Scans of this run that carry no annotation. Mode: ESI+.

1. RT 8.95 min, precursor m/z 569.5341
80.9461/0.049
99.0620/0.064
111.0607/0.034
113.0766/0.092
123.0402/0.041
129.0732/0.039
131.0881/0.040
137.1309/0.045
140.0688/0.053
295.2822/0.052
313.2957/0.045
317.2523/0.059
551.5154/0.271
552.5236/0.090
553.5251/0.044
569.5316/1.000

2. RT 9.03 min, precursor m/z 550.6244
80.9481/0.043
198.8592/0.047
207.0286/0.042
223.0643/0.050
225.0400/0.061
281.0511/0.075
285.0077/0.076
298.3454/0.036
299.0628/0.092
355.0713/0.149
550.6265/1.000

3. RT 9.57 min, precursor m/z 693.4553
80.9481/0.063
82.9467/0.059
184.8898/0.097
196.8631/0.058
256.8228/0.055
437.2118/0.136
505.3542/0.098
693.4565/1.000

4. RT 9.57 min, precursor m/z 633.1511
80.9468/0.018
223.0622/0.034
242.8507/0.015
281.0498/0.026
344.7970/0.016
355.0724/0.038
356.0730/0.021
357.0704/0.060
358.0707/0.024
375.0800/0.015
633.1497/1.000

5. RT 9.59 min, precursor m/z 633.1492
73.0457/0.007
80.9487/0.008
147.0665/0.007
184.8893/0.008
196.8667/0.007
207.0309/0.007
223.0641/0.039
224.0598/0.020
225.0606/0.024
226.0604/0.011
227.0385/0.011
244.8429/0.011
266.9991/0.024
268.9968/0.007
282.0504/0.011
283.0482/0.014
283.2601/0.009
284.0478/0.011
285.0118/0.015
287.0045/0.021
299.0608/0.021
300.0621/0.014
301.0600/0.017
341.0265/0.009
355.0685/0.054
356.0714/0.037
357.0685/0.082
358.0704/0.013
359.0345/0.008
360.0284/0.007
361.0251/0.015
372.1028/0.008
373.1052/0.009
447.1176/0.008
631.4848/0.007
633.1506/1.000

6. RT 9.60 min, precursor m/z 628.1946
73.0464/0.132
149.0435/0.059
207.0296/0.052
223.0631/0.607
224.0641/0.102
225.0435/0.206
227.0415/0.050
242.8477/0.048
266.9993/0.177
268.0034/0.067
281.0520/0.233
283.0479/0.050
285.0103/0.289
286.0120/0.071
297.0840/0.076
299.0638/0.268
300.0622/0.081
301.0579/0.048
341.0162/0.112
355.0693/1.000
356.0707/0.385
357.0685/0.161
359.0269/0.187
360.0295/0.056
361.0235/0.047
371.0984/0.254
372.1042/0.097
373.0944/0.058
429.0818/0.058
430.0913/0.056
625.0361/0.153

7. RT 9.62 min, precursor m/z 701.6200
117.0675/0.044
355.2956/0.108
384.3252/1.000
385.3279/0.260
386.3344/0.050
401.3545/0.429
402.3576/0.106
665.5972/0.284
666.5994/0.115
667.5934/0.063
699.4755/0.134
699.9781/0.177

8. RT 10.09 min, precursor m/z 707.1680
73.0456/0.007
198.8637/0.007
223.0627/0.052
224.0660/0.006
225.0579/0.017
226.0674/0.009
269.0013/0.012
281.0493/0.008
282.0528/0.013
285.0083/0.012
286.0075/0.013
287.0079/0.015
297.0804/0.009
299.0621/0.022
300.0654/0.015
301.0612/0.013
302.0609/0.006
341.0209/0.010
342.0184/0.011
343.0140/0.020
355.0686/0.042
356.0707/0.030
357.0687/0.055
358.0702/0.018
359.0286/0.019
359.0619/0.010
360.0279/0.008
361.0297/0.022
371.1020/0.014
372.1104/0.010
373.0961/0.019
375.0788/0.009
429.0863/0.007
430.0892/0.016
431.0830/0.016
707.1687/1.000

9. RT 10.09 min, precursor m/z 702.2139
73.0478/0.043
149.0436/0.106
167.0558/0.048
207.0315/0.057
223.0637/0.393
224.0638/0.094
225.0459/0.166
226.0413/0.040
267.0007/0.180
267.9971/0.064
281.0529/0.202
282.0509/0.089
285.0090/0.292
286.0091/0.060
297.0827/0.106
299.0602/0.381
300.0635/0.122
301.0570/0.095
341.0171/0.223
342.0189/0.083
343.0164/0.058
355.0706/1.000
356.0703/0.461
357.0657/0.189
358.0697/0.056
359.0279/0.381
360.0304/0.108
361.0243/0.068
371.1014/0.332
372.1004/0.102
373.0971/0.083
429.0898/0.321
430.0915/0.102
431.0924/0.040
445.1193/0.052

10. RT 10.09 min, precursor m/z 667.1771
73.0478/0.155
147.0655/0.178
149.0442/0.275
150.0451/0.064
167.0529/0.100
207.0317/0.277
221.0839/0.214
225.0433/0.198
226.0407/0.075
239.0979/0.140
266.9995/0.194
268.9888/0.066
281.0509/0.141
282.0510/0.056
284.8159/0.057
285.0108/0.175
287.0097/0.108
299.0618/0.195
311.2944/0.140
324.9851/0.081
341.0156/0.626
342.0170/0.304
343.0100/0.160
355.0718/0.380
356.0661/0.113
357.0713/0.060
359.0274/1.000
360.0303/0.294
361.0249/0.154
362.0253/0.054
400.9845/0.067
401.9792/0.058
429.0866/0.188
430.0924/0.128
432.0844/0.057
475.0016/0.051

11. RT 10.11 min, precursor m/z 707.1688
223.0643/0.061
224.0690/0.017
225.0400/0.022
227.0413/0.022
254.8234/0.029
269.1356/0.019
282.0534/0.024
283.0537/0.036
284.8135/0.023
285.0076/0.020
299.0651/0.021
300.0627/0.040
301.0743/0.017
343.0203/0.018
355.0718/0.043
356.0718/0.028
357.0651/0.101
358.0704/0.020
359.0311/0.027
360.0255/0.038
373.0970/0.020
431.0862/0.023
707.1682/1.000

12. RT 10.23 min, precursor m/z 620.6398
289.9422/0.067
291.9388/0.044
331.9529/0.102
351.9585/0.078
353.9564/0.049
393.9706/0.228
395.9673/0.045
413.9778/0.138
415.9724/0.107
455.9872/0.192
457.9817/0.066
475.9941/0.204
477.9895/0.395
540.0062/1.000
541.0092/0.125
558.0175/0.321
559.0203/0.043

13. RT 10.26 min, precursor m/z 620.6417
289.9424/0.065
290.9266/0.042
331.9530/0.124
351.9590/0.088
353.9559/0.044
373.9650/0.048
393.9716/0.220
413.9777/0.148
415.9724/0.163
455.9865/0.209
457.9861/0.061
475.9942/0.199
477.9902/0.403
478.9867/0.044
540.0059/1.000
541.0097/0.110
558.0159/0.374

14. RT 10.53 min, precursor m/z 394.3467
134.0938/0.082
184.8882/0.048
322.2528/0.121
324.2605/0.045
379.3124/0.054
394.3487/1.000

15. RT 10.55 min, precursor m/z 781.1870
80.9484/0.011
107.9661/0.009
149.0464/0.019
223.0651/0.039
224.0649/0.010
281.0494/0.023
282.0522/0.015
283.0480/0.022
284.8146/0.010
285.0101/0.032
297.0770/0.011
299.0608/0.024
300.0630/0.024
301.0578/0.019
311.1450/0.009
341.0175/0.016
342.0203/0.015
342.7758/0.012
343.0145/0.018
355.0710/0.066
356.0709/0.059
357.0687/0.064
358.0710/0.017
359.0257/0.014
360.0281/0.035
361.0287/0.025
362.0244/0.013
371.1027/0.027
372.1014/0.016
373.1007/0.024
400.7316/0.010
429.0890/0.013
431.0887/0.020
447.1123/0.009
505.1017/0.010
781.1872/1.000

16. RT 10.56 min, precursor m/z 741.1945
73.0468/0.078
147.0643/0.395
149.0441/0.416
150.0447/0.103
167.0546/0.149
207.0302/0.086
221.0825/0.182
222.0855/0.081
225.0428/0.200
239.0939/0.264
240.0952/0.061
266.9998/0.067
281.0518/0.721
282.0516/0.318
283.0488/0.117
285.0126/0.099
299.0614/1.000
300.0596/0.232
301.0601/0.195
326.9610/0.088
341.0185/0.463
342.0177/0.172
343.0178/0.077
344.9778/0.108
355.0693/0.289
356.0722/0.099
357.0708/0.074
359.0270/0.487
360.0277/0.149
361.0274/0.158
415.0362/0.525
416.0369/0.132
417.0333/0.084
429.0880/0.180
430.0876/0.093
503.1069/0.131

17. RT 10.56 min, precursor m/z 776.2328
73.0451/0.058
147.0647/0.062
149.0450/0.088
167.0573/0.060
207.0324/0.045
223.0625/0.376
224.0627/0.082
225.0440/0.140
266.9993/0.100
281.0495/0.229
282.0515/0.089
285.0113/0.169
286.0054/0.052
297.0840/0.099
298.0807/0.045
299.0623/0.398
300.0613/0.106
301.0602/0.054
341.0153/0.191
342.0200/0.083
343.0133/0.043
355.0704/1.000
356.0696/0.381
357.0674/0.180
359.0280/0.274
360.0287/0.107
361.0270/0.081
371.1025/0.389
372.1028/0.141
373.0994/0.098
415.0371/0.070
429.0884/0.207
430.0908/0.111
431.0879/0.071
445.1212/0.049
503.1112/0.050

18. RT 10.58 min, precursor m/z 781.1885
74.0485/0.014
82.9434/0.013
107.9674/0.020
149.0478/0.016
223.0622/0.036
224.0658/0.031
225.0558/0.033
281.0518/0.034
282.0497/0.015
283.0460/0.017
284.8117/0.019
285.0089/0.022
286.0096/0.016
298.0869/0.016
299.0587/0.037
300.0631/0.026
301.0585/0.047
341.0204/0.029
342.0169/0.014
342.7734/0.014
344.0090/0.015
355.0691/0.110
356.0690/0.060
357.0674/0.118
358.0695/0.031
359.0294/0.025
360.0245/0.013
361.0284/0.031
371.0978/0.023
372.0996/0.017
373.0973/0.025
374.0988/0.019
429.0854/0.019
431.0849/0.037
432.0813/0.014
781.1874/1.000

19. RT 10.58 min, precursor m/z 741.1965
73.0484/0.094
147.0651/0.442
149.0433/0.544
167.0544/0.180
190.9028/0.098
207.0302/0.080
221.0852/0.369
222.0838/0.073
225.0417/0.273
239.0932/0.360
240.0968/0.083
266.9956/0.074
281.0496/0.717
282.0510/0.144
283.0471/0.190
285.0064/0.116
285.9994/0.067
299.0630/1.000
300.0569/0.323
301.0586/0.190
341.0168/0.382
342.0176/0.185
343.0215/0.069
344.9751/0.185
355.0684/0.309
356.0666/0.082
357.0713/0.073
359.0266/0.601
360.0303/0.211
361.0297/0.087
415.0369/0.359
416.0339/0.221
417.0328/0.127
429.0924/0.104
503.1010/0.088
504.1094/0.075

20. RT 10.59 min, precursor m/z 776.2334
147.0642/0.080
167.0555/0.052
190.8993/0.063
223.0623/0.407
224.0593/0.110
225.0414/0.087
225.0670/0.058
239.0936/0.058
266.9980/0.084
281.0509/0.219
282.0536/0.064
283.0465/0.106
284.8127/0.047
285.0132/0.096
287.0051/0.050
297.0802/0.161
298.0845/0.072
299.0597/0.257
300.0662/0.110
301.0611/0.056
341.0196/0.198
342.0228/0.098
355.0696/1.000
356.0687/0.299
357.0657/0.138
359.0287/0.291
360.0276/0.102
361.0238/0.100
371.0990/0.300
372.1016/0.111
373.0955/0.133
415.0291/0.054
429.0907/0.151
430.0925/0.123
445.1222/0.115
446.1179/0.059

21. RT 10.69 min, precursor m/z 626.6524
456.9893/0.045
477.9898/0.044
478.9937/0.068
541.0079/0.179
542.0110/0.078
559.0183/0.082
622.0289/0.041
623.0319/1.000
624.0328/0.734
625.0339/0.108

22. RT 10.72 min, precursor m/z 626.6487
476.9975/0.041
477.9960/0.042
478.9906/0.061
540.0032/0.046
541.0104/0.130
542.0096/0.055
559.0193/0.041
623.0327/1.000
624.0336/0.696
625.0364/0.091

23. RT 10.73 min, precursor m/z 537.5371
80.9480/0.138
225.0470/0.056
281.2933/0.143
282.2805/1.000
283.2802/0.143
284.2861/0.079
299.3020/0.166
363.7886/0.114
371.1589/0.073
408.7906/0.079
453.7788/0.084
535.2493/0.055

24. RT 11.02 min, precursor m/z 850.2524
73.0469/0.064
147.0666/0.040
149.0454/0.044
207.0311/0.043
223.0632/0.201
225.0450/0.056
239.0942/0.046
267.0004/0.062
281.0496/0.108
282.0492/0.048
285.0086/0.148
297.0822/0.059
299.0612/0.183
300.0639/0.050
341.0189/0.112
355.0694/1.000
356.0698/0.284
357.0692/0.177
359.0319/0.173
360.0281/0.073
371.0986/0.344
372.1048/0.111
415.0352/0.081
429.0868/0.206
430.0910/0.092
445.1176/0.077
446.1182/0.070
447.1177/0.046

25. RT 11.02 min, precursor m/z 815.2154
73.0469/0.065
147.0639/0.066
149.0444/0.146
167.0523/0.075
207.0290/0.061
221.0848/0.243
222.0863/0.041
225.0424/0.086
239.0951/0.299
240.0955/0.084
241.0898/0.041
266.9984/0.107
281.0529/0.221
282.0480/0.080
285.0112/0.153
286.0122/0.046
299.0614/0.339
300.0623/0.062
326.9657/0.043
341.0157/0.123
342.0211/0.052
343.0160/0.056
355.0692/1.000
356.0703/0.267
357.0668/0.175
359.0291/0.184
360.0283/0.065
415.0396/0.165
416.0462/0.062

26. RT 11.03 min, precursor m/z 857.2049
190.9023/0.085
299.0598/0.041
301.0551/0.061
355.0666/0.046
356.0672/0.100
357.0695/0.096
358.0651/0.055
373.1044/0.041
855.2070/1.000
857.2050/0.973

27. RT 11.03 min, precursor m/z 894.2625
147.0668/0.049
149.0435/0.130
167.0560/0.046
221.0841/0.099
223.0613/0.139
225.0409/0.052
239.0937/0.087
281.0512/0.153
282.0527/0.073
285.0074/0.148
297.0783/0.051
299.0625/0.289
300.0635/0.106
341.0177/0.156
355.0699/1.000
356.0699/0.232
357.0693/0.218
358.0679/0.064
359.0262/0.207
360.0267/0.062
361.0229/0.074
371.1022/0.263
372.1012/0.060
373.0932/0.079
415.0356/0.100
416.0349/0.055
429.0867/0.241
430.0866/0.153
445.1189/0.101
446.1182/0.044

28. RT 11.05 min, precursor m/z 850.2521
73.0470/0.081
149.0453/0.041
223.0631/0.227
281.0496/0.132
285.0083/0.160
297.0827/0.072
298.0825/0.055
299.0623/0.220
300.0627/0.089
341.0174/0.135
342.0217/0.049
355.0685/1.000
356.0712/0.297
357.0654/0.159
358.0627/0.049
359.0296/0.197
360.0272/0.057
371.0987/0.347
372.1034/0.097
373.0939/0.071
429.0886/0.259
430.0905/0.074
431.0855/0.041
445.1236/0.090

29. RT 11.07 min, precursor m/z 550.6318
282.2794/0.028
381.1884/0.025
493.9997/0.035
548.0418/0.044
550.6296/1.000

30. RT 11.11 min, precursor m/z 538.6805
107.9650/0.048
123.0441/0.048
190.9051/0.070
281.2990/0.191
282.2789/1.000
283.2810/0.224
299.3051/0.187
318.7939/0.180
319.7966/0.076
363.7939/0.116
371.1588/0.059
381.8062/0.053
408.7855/0.079
535.3823/0.058

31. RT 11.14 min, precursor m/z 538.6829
179.0675/0.048
190.8985/0.086
225.0541/0.042
281.2966/0.168
282.2794/1.000
283.2862/0.164
284.2828/0.073
289.7947/0.045
293.1390/0.041
299.3034/0.308
318.7921/0.122
336.8055/0.051
363.7924/0.076
364.7914/0.058
371.1653/0.048
379.7813/0.057
381.8130/0.043
408.7903/0.086
426.7962/0.131
453.7943/0.069

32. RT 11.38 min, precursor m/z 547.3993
117.9574/0.054
193.0141/0.288
194.0129/0.046
223.0925/0.046
305.1389/1.000
306.1398/0.182
323.1477/0.127
494.0049/0.122
545.2888/0.068
545.3969/0.233

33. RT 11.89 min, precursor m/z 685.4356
685.4359/1.000

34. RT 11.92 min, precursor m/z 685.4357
685.4357/1.000

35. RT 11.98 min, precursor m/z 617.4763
351.9615/0.042
393.9738/0.123
413.9760/0.081
415.9731/0.068
455.9888/0.063
475.9935/0.118
477.9891/0.135
540.0081/0.506
558.0141/0.137
559.5174/1.000
560.5212/0.298
561.5229/0.088
615.5764/0.212

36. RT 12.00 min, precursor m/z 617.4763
289.9389/0.109
290.9254/0.052
331.9512/0.054
333.9473/0.050
351.9570/0.082
354.9407/0.045
373.9659/0.053
393.9688/0.201
395.9679/0.058
413.9797/0.115
415.9726/0.073
455.9875/0.159
457.9810/0.050
475.9960/0.084
477.9887/0.296
540.0063/0.744
558.0157/0.225
559.5184/1.000
560.5189/0.350
615.5796/0.405

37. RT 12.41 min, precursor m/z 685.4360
80.9475/0.038
158.9630/0.043
184.8883/0.036
190.8980/0.035
216.9252/0.033
235.1394/0.033
255.1158/0.048
351.1724/0.033
683.4491/0.032
683.6293/0.034
685.4359/1.000

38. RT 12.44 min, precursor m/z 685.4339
90.9756/0.042
123.0383/0.080
158.9621/0.048
184.8870/0.053
209.0772/0.043
269.1361/0.044
683.4401/0.046
685.4363/1.000

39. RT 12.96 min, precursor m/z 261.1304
90.9739/0.052
189.0900/0.044
259.1205/0.054
261.1294/1.000

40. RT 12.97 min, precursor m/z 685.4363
80.9491/0.063
181.0852/0.050
226.9519/0.110
255.1180/0.049
315.1872/0.070
685.4369/1.000

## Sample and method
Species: Homo sapiens
Instrument: maXis
Preparation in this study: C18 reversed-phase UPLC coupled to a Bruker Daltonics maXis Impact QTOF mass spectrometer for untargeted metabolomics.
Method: C18 RP-UPLC, Bruker maXis Impact
Study: ONR Fecal match - ONR Plasma match
Tags: human feces, human plasma
MassIVE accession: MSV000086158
